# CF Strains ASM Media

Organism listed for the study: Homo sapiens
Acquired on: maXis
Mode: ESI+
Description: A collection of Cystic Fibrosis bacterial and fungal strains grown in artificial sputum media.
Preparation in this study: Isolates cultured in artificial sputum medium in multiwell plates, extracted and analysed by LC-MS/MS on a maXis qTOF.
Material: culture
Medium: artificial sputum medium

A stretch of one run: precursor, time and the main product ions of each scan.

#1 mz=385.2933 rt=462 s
strong (>30%): 385.2921
medium (5-30%): 100.0760 130.1225 146.0612 169.0722 191.1787 202.1614 209.1511 233.1886 245.1651 264.2573 267.2808 282.2789 298.1943 310.1791 324.3254 328.1902 340.3284 342.2086 349.0602 383.1495
weak (<5%): 219.1751

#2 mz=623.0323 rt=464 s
strong (>30%): 145.0181 156.0748 166.1000 191.9629 256.8263 270.0112 315.9544 330.8533 331.9550 334.9263 415.9587 450.7376 476.0020 477.9936 507.0428 540.0024 558.0149 619.4276 623.0341
medium (5-30%): 179.1460 305.9992 539.9403

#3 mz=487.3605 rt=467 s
strong (>30%): 487.3596
medium (5-30%): 145.0493 151.1134 166.0616 185.0960 193.0883 196.8605 197.0809 198.9158 211.0298 239.1272 240.1368 316.1913 340.1379 343.2248 366.2660 396.2047 415.1899 425.3901 472.9591 483.0419 484.3316

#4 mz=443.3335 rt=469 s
strong (>30%): 443.3341
medium (5-30%): 95.0849 109.1003 123.1197 144.0504 151.8989 156.0849 158.1056 166.0899 196.0832 202.1051 205.0178 217.0674 264.2641 283.2687 301.2990 340.3214 342.2638 342.3267 385.3516 435.2996 441.2381

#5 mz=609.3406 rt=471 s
strong (>30%): 609.3391
medium (5-30%): 109.1013 205.1344 253.0462 292.2412 353.3108 458.3066 506.2241 580.3903
weak (<5%): 97.0996 218.1199 248.9740 286.2573 307.1854 309.2102 310.3053 341.2165 341.3083 376.2472 588.1985 593.3877 604.8763

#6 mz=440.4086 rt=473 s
strong (>30%): 79.0532 84.0795 102.0945 135.1196 157.0996 179.0634 181.1201 183.0676 193.0826 231.0533 282.2253 283.2622 330.1628 340.3164 343.2202 373.1953 440.4037
medium (5-30%): 185.1012 301.2915 340.3567 341.3194 403.1907

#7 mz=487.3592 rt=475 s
strong (>30%): 487.3583
medium (5-30%): 184.0722 236.1199 242.2881 277.2051 286.2099 297.0623 321.2337 323.0926 327.0961 336.2004 342.2119 348.1209 350.1303 363.2359 373.2260 376.1657 421.2953 485.3157
weak (<5%): 323.2641 372.3164 431.2602

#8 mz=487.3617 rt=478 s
strong (>30%): 487.3609
medium (5-30%): 107.0832 109.0609 118.0751 167.1034 216.0845 226.1518 290.1825 294.1750 307.3049 314.1909 321.1952 333.1392 334.2322 337.2152 343.1400 377.1465 377.8997 425.0420 439.9905 465.3043 466.2395

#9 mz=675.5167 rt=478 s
strong (>30%): 321.2403 377.2677 378.2720
medium (5-30%): 84.0542 164.9340 178.1233 184.0780 186.1280 256.0689 265.0823 275.0850 319.2232 321.3092 322.0686 322.2426 322.7388 324.1220 343.2173 343.9395 375.2589 376.2668 673.2601

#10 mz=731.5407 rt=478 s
strong (>30%): 184.0726 377.2668 591.5332
medium (5-30%): 96.0780 104.1107 142.9478 231.0810 239.2381 262.0584 304.8288 318.1635 330.1165 343.2689 361.2391 376.3160 378.2676 447.2799 468.2849 489.3540 540.4861 589.5147 590.4997

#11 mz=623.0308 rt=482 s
strong (>30%): 377.2297 393.9715 475.9936 540.0078 558.0104 623.0316
medium (5-30%): 86.0634 129.0883 220.1799 264.2671 270.9888 322.2432 351.9500 352.2206 352.9485 372.9615 376.2588 376.8914 455.9854 477.9881 495.9852 540.1022

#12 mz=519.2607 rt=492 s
strong (>30%): 519.2582
medium (5-30%): 118.0944 155.0336 159.0291 160.1113 164.9236 184.0751 251.0390 260.8142 297.9335 319.1318 322.3430 329.2102 343.2133 353.3257 354.2155 357.2412 363.1633 364.1765 371.1785 384.1542 517.3419

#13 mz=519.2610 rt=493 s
strong (>30%): 519.2599
medium (5-30%): 86.0930 122.1028 123.0712 138.1287 143.0643 147.1011 152.9591 242.2831 251.0495 280.1524 307.1074 315.3048 327.7837 333.0121 334.3156 363.1737 363.2403 377.2737 419.2626 461.2650 482.2821

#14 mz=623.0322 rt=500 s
strong (>30%): 82.0722 153.0869 179.1036 204.8129 264.2705 265.2757 269.9330 278.1630 291.0193 331.9594 333.9450 354.0250 357.1776 393.9815 455.9864 477.9926 540.0053 558.0137 558.0678 569.5326 623.0336
medium (5-30%): 353.2699

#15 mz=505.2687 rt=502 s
strong (>30%): 124.1113 136.0517 138.0485
medium (5-30%): 97.0625 119.0860 123.1131 124.0479 151.1110 164.9927 167.0854 199.0253 205.1146 218.1302 219.2107 221.1486 282.9978 362.2977 399.2397 433.3483 447.2672 503.3349 505.2714

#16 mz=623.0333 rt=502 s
strong (>30%): 330.0298 351.9506 367.1912 368.2433 475.9914 477.9861 540.0046 541.0046 623.0324
medium (5-30%): 84.0852 155.0857 186.9642 346.2807 352.9487 354.9462 365.2550 455.9925 458.3198 543.5543 559.0046 596.2389 621.4391

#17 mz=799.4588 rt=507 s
strong (>30%): 184.0754 353.2672
medium (5-30%): 98.9793 126.0685 140.9026 142.9477 177.1112 185.0771 215.1707 349.2053 353.3267 354.2716 395.3544 421.2919 439.2108 467.3859 471.3062 659.5891 661.6176 662.6199 666.4684 758.2440

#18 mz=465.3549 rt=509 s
strong (>30%): 465.3521
medium (5-30%): 102.0886 148.9560 171.1381 175.1431 192.0979 229.1268 252.2310 257.1068 279.1118 291.1989 297.1518 311.2922 325.1866 347.2540 349.2201 353.2445 368.3488 379.2646 432.1446 449.2322 463.3521

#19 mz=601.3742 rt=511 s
strong (>30%): 163.1100 267.1225 323.1830
medium (5-30%): 86.9974 101.0590 120.0534 161.0765 171.0765 206.1210 219.1754 247.2055 268.1278 309.1280 324.1901 325.1801 379.2576 400.4384 415.1723 471.2343 472.2453 484.3412 527.3006

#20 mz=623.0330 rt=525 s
strong (>30%): 415.9720 540.0046 542.0354 558.0144 623.0368
medium (5-30%): 111.0398 121.0289 125.0951 264.2657 277.1363 287.9518 305.3531 325.2121 351.9587 393.9841 394.0475 413.9760 433.8203 446.3009 475.9979 576.8430 620.4224

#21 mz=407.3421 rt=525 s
strong (>30%): 407.3412
medium (5-30%): 46.0288 86.0949 98.9874 115.9742 121.1055 157.0127 182.0846 184.0728 195.0908 195.9358 196.1334 205.1517 235.1663 245.2340 249.1375 256.0945 264.2702 281.0850 341.8856 348.1441 393.2076

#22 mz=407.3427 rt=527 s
strong (>30%): 407.3422
medium (5-30%): 134.0866 174.9930 182.0826 184.0701 238.1967 264.2711 328.8102 352.2991
weak (<5%): 149.0920 156.9752 171.0320 179.0583 183.0832 184.0023 196.0052 211.0241 265.2634 266.2810 335.2540 351.2291 369.2127

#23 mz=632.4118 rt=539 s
strong (>30%): 632.4129
medium (5-30%): 150.0911 184.8877 210.0750 242.2852 264.2706 269.1076 280.1455 301.2139 307.1868 394.3075 460.2686 480.2975 519.3157 521.2890 560.8226 572.3940 573.4088 629.4310 630.3989 630.4199 630.4326

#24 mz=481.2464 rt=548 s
strong (>30%): 481.2460
medium (5-30%): 83.8883 85.0264 111.1151 117.0705 125.0994 130.0499 144.0597 195.1710 197.0751 211.1365 227.2020 303.9855 310.2666 326.2910 344.0017 359.2540 366.1973 394.3429 405.2149 435.3600 479.3322

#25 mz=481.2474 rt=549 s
strong (>30%): 481.2481
medium (5-30%): 117.0706 125.0794 125.0995 140.0723 179.1195 184.9878 185.0744 226.2174 241.0338 275.0828 304.0031 305.1722 305.3077 309.1235 327.2799 351.2588 403.1593 439.3149 473.0499 478.3112 478.3524

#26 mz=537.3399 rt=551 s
strong (>30%): 236.1272 264.2716 282.2822 537.3400
medium (5-30%): 95.0868 153.8652 186.1009 219.1077 221.1102 234.1948 254.1399 255.1568 258.1759 262.2569 265.2688 283.2773 296.1797 309.1371 425.2292 477.3104 535.3282 535.3972

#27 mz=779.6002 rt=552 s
strong (>30%): 421.2926 422.2972
medium (5-30%): 93.9851 197.9634 219.1753 253.1950 361.2617 366.0646 381.2971 382.3048 423.2922 598.5418
weak (<5%): 182.9765 185.0749 297.1794 299.1565 301.2196 418.2782 442.2240 458.2516 465.2527 547.4124

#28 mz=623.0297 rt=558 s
strong (>30%): 183.9590 264.2697 351.9517 415.9720 416.0445 455.9846 477.9823 540.0034 619.3684 620.4065 623.0334
medium (5-30%): 78.0964 137.0094 156.0102 248.9142 253.2547 290.9375 291.9760 309.9600 313.2674 497.1674 541.0120

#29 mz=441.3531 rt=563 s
strong (>30%): 441.3544
medium (5-30%): 95.0926 101.0709 109.0960 120.0816 123.1175 131.0313 138.0657 166.0797 173.1444 188.1130 198.1457 213.1636 233.2284 256.0149 267.1772 299.1463 312.0870 340.1895 354.1524 384.2988 415.3077

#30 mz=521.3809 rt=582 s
strong (>30%): 521.3804
medium (5-30%): 99.0783 107.0852 133.1055 140.1429 157.0798 177.1362 186.0086 188.0747 231.1836 258.3067 264.2699 280.2685 296.9464 329.2320 373.2266 381.3189 388.3503 401.1263 426.3337 475.3659 519.3645

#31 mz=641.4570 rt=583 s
strong (>30%): 262.1435 298.1608 335.1946 477.3193 478.3182 641.4510
medium (5-30%): 86.0948 142.0769 216.1390 232.1277 234.1487 239.1305 244.1375 278.1424 289.1810 302.2096 340.1711 469.3032 479.3053 584.3901 639.4104 639.4321

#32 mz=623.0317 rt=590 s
strong (>30%): 264.2672 282.2786 475.9850 477.9863 540.0045 558.0161 623.0244
medium (5-30%): 165.1281 232.1399 252.1650 252.2697 259.7145 279.1553 283.2866 310.9362 391.9747 413.2616 520.0056 573.2964 608.5582 619.5797 621.3751

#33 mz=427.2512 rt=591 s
strong (>30%): 179.0013 180.9805 194.9940 197.0080 198.9898 210.9910 213.0057 214.9836 229.0018 427.2472
medium (5-30%): 164.9857 180.0012 196.9746 215.9876 216.9809 217.0003 230.9804 248.0623 263.0561 265.0733 281.0652 347.1543

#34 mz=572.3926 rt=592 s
strong (>30%): 248.1286 400.2464 460.2678 572.3921
medium (5-30%): 147.1180 202.1187 205.1345 223.1812 249.1383 257.2727 261.1613 273.2220 288.1163 301.2541 314.2715 327.2082 401.2419 413.2692 461.3804 512.3725 569.4218 570.4298

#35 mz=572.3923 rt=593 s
strong (>30%): 220.1363 247.1066 572.3938
medium (5-30%): 87.0436 147.1204 174.1240 177.0888 193.0856 197.0789 221.1160 237.1139 248.1812 264.9883 266.1417 279.1485 359.2242 400.2489 401.2465 460.2653 461.2938 512.3740 570.5837

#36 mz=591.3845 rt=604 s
strong (>30%): 310.3076 481.2738 591.3837
medium (5-30%): 81.0684 149.0605 175.0416 176.0621 179.1218 193.0518 211.0591 267.1212 307.1125 309.3261 311.3184 311.3527 419.2375 479.2593 480.2595 532.3720 533.3759 588.5491 589.4205

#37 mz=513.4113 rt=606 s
strong (>30%): 513.4138
weak (<5%): 76.9919 89.0561 97.0976 167.0671 184.0668 195.1292 256.2657 257.2690 283.2548 296.2167 310.2524 326.7403 336.8094 359.1407 387.3827 397.3643 405.1049 446.2831 469.3212 487.3762 511.2390

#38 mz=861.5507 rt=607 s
strong (>30%): 415.1745 471.2353 527.3013 675.3553
medium (5-30%): 416.1769 417.1830 471.2965 472.2399 528.3007 563.2219 564.2298 581.2338 582.2469 583.3625 619.2899 620.2824 637.3120 638.3019 693.3690 731.4113 787.4621 861.5544

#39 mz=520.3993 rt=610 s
strong (>30%): 250.1445 520.4011
medium (5-30%): 81.0721 92.0125 120.9567 149.0948 150.1010 163.1117 181.1218 190.1218 191.1074 192.1082 208.1355 209.1447 232.1346 251.1471 278.1377 279.1409 296.1497 297.1519 408.2747 500.3254

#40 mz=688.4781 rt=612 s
strong (>30%): 688.4754
medium (5-30%): 95.0868 115.0789 157.1213 205.0828 206.9351 214.1545 235.2029 242.2917 251.0934 278.1399 288.2117 291.1450 298.2360 386.2341 389.2050 497.3369 574.3380 576.3535 628.4620 685.4354 686.4555

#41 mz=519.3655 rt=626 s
strong (>30%): 519.3633
medium (5-30%): 120.0747 149.1329 165.1659 185.0956 190.9019 199.0528 216.0167 231.0864 270.3146 295.1090 296.1515 308.1106 363.1750 364.1797 369.3418 407.2390 423.3786 475.8331 476.3058 517.3372 517.3859

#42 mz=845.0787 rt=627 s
strong (>30%): 117.0884 175.1298 186.1198 215.1427 845.0719 845.0847
medium (5-30%): 115.0807 157.1205 177.1531 185.1145 243.2915 248.1431 273.1852 274.1915 302.2063 302.7149 331.2362 387.2181 428.3175 487.3252 823.4474 842.6029

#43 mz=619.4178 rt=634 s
strong (>30%): 264.2688 265.2704 282.2763 475.9977 477.9893 540.0056 541.0142 559.5206 619.4208
medium (5-30%): 112.9435 149.0579 179.1886 236.2402 240.1888 256.1513 265.1402 289.7624 316.1947 331.1752 476.2805 574.3686 597.0346

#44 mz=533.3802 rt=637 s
strong (>30%): 282.2785
medium (5-30%): 281.2982 299.3040 333.3242 533.3828
weak (<5%): 66.0378 206.8950 211.1484 235.0626 238.1754 253.0401 281.8186 301.8030 327.3449 341.8304 381.3040 426.8225 439.3111 486.3157 518.3408 529.4287 531.3243

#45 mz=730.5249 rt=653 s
strong (>30%): 184.0739 553.3929 730.5200
medium (5-30%): 72.9371 97.1033 123.1171 124.1183 131.0354 216.1627 224.1080 247.1607 255.0607 276.1600 323.2995 355.2856 371.2504 427.3100 453.3303 554.3979 616.3733 618.3916 728.4987

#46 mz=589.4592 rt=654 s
strong (>30%): 587.5444
medium (5-30%): 49.0643 70.8940 100.0479 124.0807 153.0471 175.1532 220.1439 241.0979 279.2240 309.3318 315.1979 327.3293 366.0025 367.1710 372.2315 389.2545 527.4071 532.4362 552.5012 586.4036 587.4836

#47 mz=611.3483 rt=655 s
strong (>30%): 313.1802 553.3867
medium (5-30%): 81.0683 149.0721 221.0473 239.0589 240.0527 255.2257 257.2336 263.1966 282.2835 286.0952 299.2959 310.3044 312.3739 314.1820 315.1897 354.2334 521.5753 554.3898 555.3918 609.3377

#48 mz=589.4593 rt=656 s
strong (>30%): 587.5466
medium (5-30%): 90.9723 101.0726 138.1308 149.1475 162.9052 176.1334 198.8706 205.1284 215.0625 233.0670 266.2740 313.2040 338.3324 347.2906 449.3918 488.3859 495.3693 570.4855 573.2759 586.3864 586.4827

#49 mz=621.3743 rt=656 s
strong (>30%): 264.2693 313.1795 314.1822 540.0133 553.3912 619.3702
medium (5-30%): 87.0527 146.0323 212.8439 226.0257 252.2685 286.9199 341.3593 362.3039 363.3306 381.3206 454.9714 554.3923 555.3892 573.3458 618.5949 619.4332

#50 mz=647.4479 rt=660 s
strong (>30%): 264.2676 282.2772 647.4478
medium (5-30%): 124.0878 147.0481 149.0592 188.1049 191.1818 193.0506 200.1149 211.0606 245.1126 255.1600 286.1392 304.1532 378.2271 475.2965 535.3214 536.3249 587.4278 589.5450 591.4000

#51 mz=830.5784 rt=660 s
strong (>30%): 830.5766
medium (5-30%): 87.0454 189.0740 191.1296 200.1178 205.0834 248.1125 249.1155 264.2803 321.1062 335.1715 339.2809 378.2128 566.4157 650.7972 658.4384 689.6423 762.4984 763.5112 771.5510 791.0293 828.5637

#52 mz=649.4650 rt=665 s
strong (>30%): 264.2684 647.4490 649.4621
medium (5-30%): 82.0666 121.0658 137.1258 149.1136 151.0790 211.0572 213.0779 262.2499 265.2721 276.1557 281.8047 282.2810 300.2986 425.2029 535.3190 537.3409 537.3897 538.3445 589.4367

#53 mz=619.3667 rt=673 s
strong (>30%): 619.3653
medium (5-30%): 226.9566 264.2666 274.9366 309.2768 344.2823 374.3950 380.3185 393.9772 424.3823 442.3911 476.0006 477.9780 506.2154 536.1642 540.0110 562.2126 573.3641 574.3656 583.5269 616.5894 617.4122

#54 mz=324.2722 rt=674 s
strong (>30%): 324.2716
medium (5-30%): 90.9762 99.0111 100.0164 100.0303 108.0810 112.0212 113.0408 123.0910 126.0350 132.9885 147.0263 165.1611 176.0941 197.0781 198.1064 210.8826 243.2144 249.8531 281.1114 310.3298 322.1932

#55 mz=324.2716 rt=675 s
strong (>30%): 324.2717
medium (5-30%): 57.9486 97.0820 98.9833 99.0128 101.0089 112.0202 115.9677 149.0653 214.0845 215.8887 247.9558 266.0864 284.1458 286.1767 322.2540

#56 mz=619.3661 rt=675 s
strong (>30%): 83.0566 130.1566 163.0019 222.8812 239.2349 247.0926 264.2674 265.2666 328.1761 362.3017 365.0231 455.9904 456.0499 476.0107 491.2949 539.9969 558.0275 559.5178 573.1056 616.5844 617.4890 619.3679

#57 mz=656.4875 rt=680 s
strong (>30%): 544.3545 546.3704 656.4865
medium (5-30%): 126.8733 162.1527 191.1239 207.0664 223.0979 225.0748 228.1289 264.1258 322.6537 334.2501 352.7319 370.2370 370.3288 373.2279 393.3411 432.2361 434.2488 524.2678 542.5256

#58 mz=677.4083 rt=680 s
strong (>30%): 677.4059
medium (5-30%): 173.1494 184.8878 189.0683 190.9041 193.1187 221.1130 247.2081 259.1988 262.1048 275.2463 279.2812 282.1321 336.2884 352.3549 357.2337 376.8721 391.2386 507.0206 568.9490 631.3924 674.5024

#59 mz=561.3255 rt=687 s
strong (>30%): 559.3826 559.5161 561.3246
medium (5-30%): 65.0802 125.0174 140.9701 238.0805 262.2481 277.1795 282.2773 286.9847 305.2318 310.3058 356.1456 427.7515 449.2794 451.7772 505.2236 515.3083 515.3451 516.3284 558.6697

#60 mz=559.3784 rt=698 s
strong (>30%): 264.2660 282.2823 559.3803
medium (5-30%): 87.0434 149.1498 151.1472 185.1956 252.2689 262.2441 264.1210 264.3100 265.2913 386.2484 469.3206 513.3456 514.4993 515.3270 515.4196 544.5127 545.5240 556.5785 557.5215

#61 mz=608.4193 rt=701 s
strong (>30%): 608.4179
medium (5-30%): 89.0505 132.0707 175.1429 194.0838 220.1413 255.2357 264.2723 278.2421 300.0644 307.2973 310.3164 340.3502 349.2532 351.2360 352.3882 415.2542 423.2971 563.5417 565.5585 605.3907 606.4551

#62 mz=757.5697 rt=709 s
strong (>30%): 184.0749 757.5696
medium (5-30%): 115.1089 117.0923 131.0383 133.0851 154.0898 166.0875 175.0987 278.2728 300.0550 356.0707 433.2413 515.3828 614.4675 644.4037 645.4426 646.4401 697.4772 698.4776 717.4442 740.4896

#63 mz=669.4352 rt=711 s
strong (>30%): 669.4362
medium (5-30%): 87.0428 131.0859 147.0577 227.1304 252.8820 265.2862 274.2712 281.1349 283.2699 298.2805 318.9830 343.2394 393.3177 445.2851 464.9226 648.2487 666.5947 667.0231 667.5079 667.5641 667.6007
